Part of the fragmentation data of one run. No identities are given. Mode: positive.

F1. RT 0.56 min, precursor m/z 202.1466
m/z: 86.101 87.073 95.063 100.028 100.082 110.078 114.973 115.975 119.087 125.068 132.103 134.973 138.133 139.133 143.069 156.143 157.137 159.003 159.965 168.044 170.965 173.150 177.983 178.115 179.971 184.065 184.138 185.140 190.133 197.004 202.148
rel_int: 9 3 3 5 3 2 3 3 2 4 12 3 4 3 4 100 7 4 4 4 3 4 2 3 2 3 3 3 6 2 42

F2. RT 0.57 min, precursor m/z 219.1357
m/z: 86.101 87.100 120.066 128.113 130.071 132.106 133.109 141.097 173.104 173.131 174.080 188.925 195.050 201.124 202.072 202.105 203.112 210.094 219.136
rel_int: 10 13 4 8 5 100 5 4 7 76 7 4 8 26 6 4 8 6 99

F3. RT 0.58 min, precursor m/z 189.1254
m/z: 84.963 85.105 86.101 87.103 97.994 114.927 132.077 132.106 133.115 141.966 142.127 143.121 145.934 153.036 155.969 162.012 165.981 166.088 171.118 177.000 181.954 189.124
rel_int: 4 5 33 5 7 5 10 41 4 9 6 100 7 7 4 7 6 6 14 6 5 36

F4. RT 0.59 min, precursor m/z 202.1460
m/z: 86.102 88.091 89.968 100.044 100.080 114.961 115.956 128.986 132.100 156.065 156.141 157.142 160.948 166.087 169.108 174.151 174.994 178.106 179.129 185.126 190.037 194.032 196.998 197.044 202.147
rel_int: 11 7 4 5 10 6 7 5 18 4 59 22 6 7 7 5 4 15 8 5 4 5 4 5 100

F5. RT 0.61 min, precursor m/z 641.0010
m/z: 192.043 202.112 245.930 271.074 286.935 299.991 304.984 310.121 315.066 332.078 337.101 338.199 339.953 357.003 374.460 375.293 382.820 397.946 404.264 420.984 429.086 479.149 487.593 492.557 494.603 532.568 534.150 538.001 538.933 542.043 565.735 569.730 575.110 597.918 602.024 623.582
rel_int: 50 31 55 77 31 64 53 33 44 41 31 36 50 52 41 55 33 47 44 36 39 41 33 47 42 44 64 34 50 56 36 44 47 39 100 34

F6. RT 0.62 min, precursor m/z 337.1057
m/z: 86.102 121.068 124.076 154.051 158.930 178.128 191.025 203.067 204.080 217.088 220.103 224.036 225.120 242.799 252.949 262.157 272.870 297.092 299.073 300.161 309.085 319.052 325.195 327.892 328.781 331.212 332.240 335.079 335.220 337.109
rel_int: 4 7 7 6 5 7 5 4 6 6 7 7 4 5 5 6 8 5 4 6 5 6 4 5 6 13 7 7 4 100

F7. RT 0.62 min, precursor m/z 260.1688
m/z: 84.049 86.011 86.101 95.068 100.995 102.059 126.100 132.106 150.062 167.024 170.964 196.154 197.132 198.119 228.018 229.124 240.782 241.155 242.154 243.085 243.135 244.135 244.160 257.096 260.166
rel_int: 30 8 26 9 6 6 10 21 7 7 7 5 47 11 5 8 5 6 56 8 100 8 5 10 5

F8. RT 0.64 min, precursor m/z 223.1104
m/z: 79.059 93.077 97.976 119.083 120.084 132.052 154.948 158.097 176.113 177.010 178.088 183.022 186.014 200.002 207.147 212.002 223.112
rel_int: 7 11 14 14 100 6 7 24 13 10 5 6 9 7 9 9 29

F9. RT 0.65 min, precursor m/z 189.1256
m/z: 75.061 86.069 86.101 110.066 112.021 114.975 117.072 118.920 119.102 121.968 124.124 125.098 132.062 132.106 133.109 135.081 142.893 143.121 144.103 144.995 159.977 162.113 166.037 167.984 170.017 171.117 175.119 181.040 189.127
rel_int: 3 4 33 2 3 3 3 3 3 3 2 3 6 100 5 3 3 70 4 3 4 3 5 10 4 6 6 4 59

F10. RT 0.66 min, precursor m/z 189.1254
m/z: 84.081 86.102 109.108 117.952 121.973 128.053 130.091 132.054 132.105 133.086 133.107 139.006 142.090 143.082 143.122 143.988 144.123 144.971 146.044 162.107 171.063 172.110 175.118 178.058 183.949 184.125 189.127
rel_int: 3 30 4 4 9 3 3 3 100 3 3 3 5 7 94 3 9 4 4 3 4 3 4 4 7 5 57

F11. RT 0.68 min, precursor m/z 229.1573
m/z: 86.104 97.070 116.076 128.955 144.987 145.931 146.961 152.118 153.959 163.934 170.997 177.019 179.190 184.042 185.163 186.959 198.139 208.114 212.096 213.088 224.941 229.157
rel_int: 18 6 12 7 5 4 5 8 4 4 4 4 8 4 4 12 6 5 5 3 5 100

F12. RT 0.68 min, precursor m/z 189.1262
m/z: 86.101 87.107 113.968 120.088 126.074 132.105 133.111 143.119 149.957 164.062 166.916 167.003 171.111 172.116 189.127
rel_int: 43 5 4 7 7 100 4 54 4 8 4 4 8 6 84

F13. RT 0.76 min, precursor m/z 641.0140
m/z: 128.989 243.991 245.932 260.042 271.054 272.047 285.213 287.951 291.097 310.891 335.884 337.209 349.232 351.379 361.206 362.898 386.780 425.466 427.064 434.533 456.814 472.541 479.031 489.488 518.442 519.427 534.258 540.007 541.202 543.187 559.642 579.021 581.991 602.017 603.017 615.967
rel_int: 25 25 32 25 38 25 40 29 30 26 34 29 39 30 27 46 55 26 45 30 39 36 34 26 29 40 34 45 27 27 34 34 26 100 46 34

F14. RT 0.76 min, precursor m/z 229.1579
m/z: 74.955 85.106 86.101 116.074 146.959 159.008 159.970 160.944 169.046 181.955 183.111 185.162 187.059 187.962 192.953 211.105 220.025 225.875 229.156
rel_int: 8 5 100 90 7 5 6 5 12 5 5 8 6 6 10 8 5 8 53

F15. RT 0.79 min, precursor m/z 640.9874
m/z: 88.985 162.058 164.075 189.958 230.029 232.896 233.004 248.919 270.922 319.999 333.248 359.240 403.817 407.018 419.950 438.810 460.000 460.416 470.940 491.052 497.721 503.000 512.961 517.074 528.465 539.963 542.029 559.850 564.585 579.095 581.629 582.007 593.671 599.063 602.020 603.006
rel_int: 50 28 37 31 38 34 34 53 28 50 47 34 26 25 35 66 49 26 49 68 53 25 40 32 25 29 25 26 44 26 31 25 37 26 100 29

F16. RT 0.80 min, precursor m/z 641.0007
m/z: 189.018 204.984 247.938 255.978 259.092 272.983 279.049 286.906 311.133 335.086 384.182 393.977 407.903 433.975 435.984 440.526 445.544 453.488 460.972 475.982 476.932 492.191 521.995 528.531 532.927 538.547 551.977 556.266 582.030 601.418 602.019 618.994 623.010 635.150 638.172 641.001
rel_int: 16 23 16 17 13 13 15 12 13 14 17 16 19 13 23 13 14 12 13 12 12 16 20 19 16 13 15 13 20 12 48 12 12 12 13 100

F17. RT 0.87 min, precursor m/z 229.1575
m/z: 84.967 86.101 116.074 117.075 118.949 123.086 131.005 132.104 155.000 161.020 166.010 181.952 184.783 186.963 187.952 187.996 193.128 198.047 204.965 229.156
rel_int: 4 60 100 5 4 3 3 8 3 3 4 5 3 4 4 5 3 4 3 38

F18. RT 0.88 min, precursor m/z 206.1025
m/z: 103.970 115.057 117.008 117.061 117.077 118.070 119.076 130.072 132.085 142.067 143.076 144.084 146.063 147.066 148.066 159.094 160.083 160.095 161.098 170.065 188.073 189.045 189.075 190.986 206.101
rel_int: 2 1 2 3 2 22 1 2 10 3 9 22 39 2 1 16 2 2 1 8 100 1 16 1 2

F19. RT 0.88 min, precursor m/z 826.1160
m/z: 146.065 162.022 188.073 205.098 206.098 234.944 247.938 254.929 266.005 267.936 290.927 329.106 371.074 390.934 413.055 415.892 416.991 456.546 466.250 475.989 478.001 490.406 493.207 540.004 543.038 611.999 622.028 623.033 624.036 638.355 644.012 663.850 671.056 692.469 708.685 756.993
rel_int: 11 6 36 26 6 5 6 6 8 5 7 7 6 7 5 7 7 5 5 8 8 7 6 10 6 5 100 34 7 5 7 5 7 5 7 5

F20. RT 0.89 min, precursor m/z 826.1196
m/z: 107.984 146.061 188.073 189.074 203.052 205.056 205.099 229.923 269.947 317.089 318.884 327.964 331.957 351.954 354.929 413.974 417.029 437.947 448.898 454.887 455.996 477.486 478.104 479.381 491.344 540.003 557.835 558.019 587.016 622.028 623.037 664.449 667.063 691.988 707.336 812.835
rel_int: 4 9 34 5 4 3 30 3 3 3 5 4 3 6 3 8 3 3 3 4 4 3 3 4 3 10 4 4 3 100 8 5 4 3 3 4

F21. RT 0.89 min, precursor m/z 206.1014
m/z: 115.058 117.060 117.074 118.068 119.073 130.069 132.068 132.086 142.067 143.076 144.051 144.085 145.087 146.063 147.062 159.094 170.060 188.073 189.076 206.101
rel_int: 2 2 2 15 2 2 1 8 2 4 2 15 2 43 4 10 4 100 9 2

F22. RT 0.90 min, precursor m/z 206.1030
m/z: 115.060 117.059 118.069 119.075 132.085 142.068 143.075 144.085 146.063 147.066 159.095 170.063 188.073 189.076
rel_int: 1 2 6 2 4 2 3 9 30 2 9 2 100 10

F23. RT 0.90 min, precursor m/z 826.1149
m/z: 143.074 146.064 167.998 188.072 189.073 203.053 205.038 205.098 206.083 223.936 245.936 248.926 249.044 268.045 269.947 270.911 273.947 293.990 333.945 336.948 375.012 397.481 415.972 459.031 477.940 540.006 540.960 578.678 609.035 621.953 622.026 622.957 623.011 623.057 644.013 712.844
rel_int: 2 5 2 23 3 5 2 29 2 2 3 2 2 2 2 2 2 2 2 2 2 2 2 2 2 5 2 2 2 5 100 4 6 10 2 2

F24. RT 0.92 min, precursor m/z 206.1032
m/z: 115.059 117.060 118.069 119.073 130.066 132.084 142.068 143.076 144.083 146.063 147.069 159.094 160.079 170.062 188.073 189.077 206.100
rel_int: 1 1 8 1 1 5 2 2 8 27 3 6 1 4 100 10 2

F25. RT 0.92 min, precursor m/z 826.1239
m/z: 144.004 144.085 144.997 146.060 159.102 188.073 189.080 204.064 204.092 205.099 206.094 206.969 245.941 248.912 249.039 289.955 351.972 353.955 371.963 393.980 420.087 438.536 454.159 475.996 477.990 480.505 503.030 540.005 542.017 558.013 606.169 621.862 622.029 623.027 676.701 732.767
rel_int: 2 3 2 6 2 33 4 2 2 28 3 2 3 2 2 4 2 4 3 4 2 2 2 4 6 2 2 6 2 3 2 3 100 17 2 2

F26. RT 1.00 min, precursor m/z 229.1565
m/z: 86.102 87.103 114.982 116.044 116.074 117.074 128.947 131.054 136.954 145.930 155.119 183.109 186.950 189.011 204.972 207.968 208.049 225.043 229.157
rel_int: 34 2 1 2 100 3 2 1 1 2 1 1 4 2 3 2 1 2 54

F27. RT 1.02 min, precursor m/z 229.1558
m/z: 74.952 84.960 85.105 86.101 87.105 89.066 98.068 116.074 117.080 152.101 157.099 181.061 181.949 183.110 184.127 185.169 186.953 187.135 189.024 193.131 197.938 199.047 204.968 205.068 216.077 218.995 229.158
rel_int: 1 1 3 47 2 1 1 100 5 1 2 1 1 3 2 1 1 2 1 1 1 2 2 2 1 2 64

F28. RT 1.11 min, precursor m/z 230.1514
m/z: 86.101 111.088 116.075 145.115 160.926 173.996 176.928 195.116 230.153
rel_int: 56 2 100 4 3 3 3 4 12

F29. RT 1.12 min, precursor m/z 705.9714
m/z: 112.997 191.023 198.943 264.002 264.989 334.946 349.973 353.999 368.953 373.967 397.349 402.913 435.287 438.007 468.867 473.915 496.864 504.585 549.298 556.951 573.076 579.433 582.007 602.019 622.018 622.577 631.512 637.971 643.918 644.011 645.020 646.021 648.529 650.680 685.986
rel_int: 5 6 5 5 4 4 6 5 5 6 9 7 7 4 6 5 9 6 5 5 6 6 4 15 6 6 5 8 6 100 22 4 4 5 6

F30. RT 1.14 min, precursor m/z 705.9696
m/z: 90.977 127.056 147.916 169.014 183.000 243.941 245.942 250.160 268.926 280.192 318.109 347.933 393.969 424.010 428.791 455.252 463.785 465.156 483.446 503.061 541.025 560.751 569.576 570.970 574.829 582.024 602.021 602.747 610.154 622.024 627.938 637.211 644.013 645.002 657.981 677.989
rel_int: 4 5 11 5 4 3 4 4 4 5 5 5 5 5 3 5 4 3 6 4 5 4 6 7 3 4 8 5 3 4 3 5 100 7 4 3

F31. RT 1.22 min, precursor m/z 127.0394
m/z: 84.964 85.972 102.974 120.962 120.984 125.062 127.042
rel_int: 100 6 44 8 32 5 90

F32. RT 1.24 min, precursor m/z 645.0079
m/z: 159.000 185.956 186.969 217.921 226.082 267.076 278.824 317.080 321.214 327.027 341.173 372.926 389.878 397.902 401.031 408.401 416.019 421.818 433.883 435.174 490.337 493.861 517.454 520.512 522.013 538.553 540.020 578.101 581.609 600.672 601.896 603.058 612.517 641.995 642.995 645.008
rel_int: 13 10 10 17 15 25 11 12 11 11 16 12 16 19 11 11 19 11 11 11 12 13 17 16 16 26 11 20 13 20 14 14 13 13 20 100

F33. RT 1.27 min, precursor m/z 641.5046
m/z: 201.016 245.933 248.979 254.923 263.955 268.926 275.027 285.088 288.711 307.854 311.122 333.218 336.955 371.954 404.974 405.101 406.878 419.032 421.321 424.006 430.143 446.938 449.919 461.522 467.023 498.447 501.490 532.782 541.809 542.055 601.948 601.991 613.952 637.016 639.982 641.501
rel_int: 85 60 48 75 45 78 60 68 55 52 57 55 83 63 52 50 45 73 55 60 63 48 48 52 52 63 65 68 80 50 52 100 57 83 48 80

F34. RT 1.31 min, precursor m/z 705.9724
m/z: 83.026 173.011 245.928 260.049 261.043 306.933 322.963 331.956 337.085 343.967 352.021 352.907 399.321 411.166 422.108 444.913 446.904 459.198 478.002 493.588 510.738 515.840 530.827 540.439 542.015 550.781 577.949 601.992 614.802 622.029 641.524 643.933 644.012 645.011 678.282 705.980
rel_int: 6 4 6 6 5 5 8 5 13 5 6 5 5 4 5 6 5 5 8 5 5 5 5 8 5 5 6 5 5 6 5 12 100 31 5 37

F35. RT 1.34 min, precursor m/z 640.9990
m/z: 173.013 180.953 307.094 309.952 311.124 313.215 327.173 338.987 343.075 395.965 410.877 433.183 435.957 453.069 455.979 468.848 480.146 487.107 487.996 502.037 517.998 519.125 540.005 559.890 561.999 592.014 601.972 602.028 603.043 605.952 617.415 619.240 620.724 621.869 637.950 641.001
rel_int: 14 15 19 19 15 17 15 12 13 14 13 12 12 20 13 23 14 22 26 13 28 14 15 12 17 21 21 67 16 17 12 12 16 14 12 100

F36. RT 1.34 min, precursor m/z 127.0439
m/z: 84.964 102.951 109.029 120.983 127.042
rel_int: 100 5 11 11 52

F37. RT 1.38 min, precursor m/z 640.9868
m/z: 218.971 258.002 274.076 280.131 287.950 311.868 311.949 321.038 324.992 337.112 359.902 391.968 424.904 431.017 454.515 461.000 476.923 478.729 491.426 513.041 538.004 540.014 556.148 561.940 563.013 578.808 582.007 601.982 602.028 603.034 616.443 620.122 622.030 636.280 639.004 639.266
rel_int: 13 9 11 12 15 11 11 10 11 14 15 11 10 14 13 12 10 13 17 10 11 12 13 11 16 13 11 11 100 24 23 10 18 11 16 12

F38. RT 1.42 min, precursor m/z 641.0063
m/z: 206.981 242.927 248.919 255.869 260.121 269.943 317.933 318.933 321.199 323.989 373.977 377.982 415.975 416.026 416.954 436.034 443.264 455.992 485.268 491.042 518.024 519.201 520.006 524.321 542.006 562.020 577.410 581.902 583.393 586.780 599.964 602.026 615.992 621.171 639.305 641.005
rel_int: 13 13 13 16 19 15 13 15 18 11 19 15 13 13 15 13 16 11 15 11 12 15 13 16 14 15 15 14 17 21 13 63 16 13 21 100

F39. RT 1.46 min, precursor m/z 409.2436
m/z: 115.964 121.110 126.059 147.050 167.080 181.126 191.023 195.036 215.140 224.872 227.103 263.131 279.210 285.852 312.194 313.186 322.751 324.233 331.053 339.222 341.203 341.240 371.097 371.839 373.908 384.223 388.108 388.201 390.165 399.075 399.208 407.299 409.249
rel_int: 4 9 6 5 7 9 6 5 16 6 4 4 5 4 21 5 4 6 5 36 7 5 5 6 6 4 8 5 5 4 6 8 100

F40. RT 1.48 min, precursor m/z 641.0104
m/z: 118.054 207.950 227.993 254.024 272.947 300.000 306.056 333.954 385.988 398.971 407.501 427.014 428.982 435.983 455.955 473.796 485.049 495.094 500.087 505.996 509.719 511.953 517.083 517.996 519.001 568.907 575.079 581.518 581.998 593.032 594.916 596.000 596.233 601.947 602.014 641.002
rel_int: 8 8 9 9 9 8 9 15 14 8 12 12 8 13 8 11 9 11 8 8 8 21 16 10 8 9 9 13 8 8 8 10 9 8 36 100

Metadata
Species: Homo sapiens
MS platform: impact
Extract: ethanol-water (9:1)
Method: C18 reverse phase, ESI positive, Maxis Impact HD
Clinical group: healthy
Time: day 24
Material: feces
Project: Malawi Legume Study
Tags: Stool, metabolomics
MassIVE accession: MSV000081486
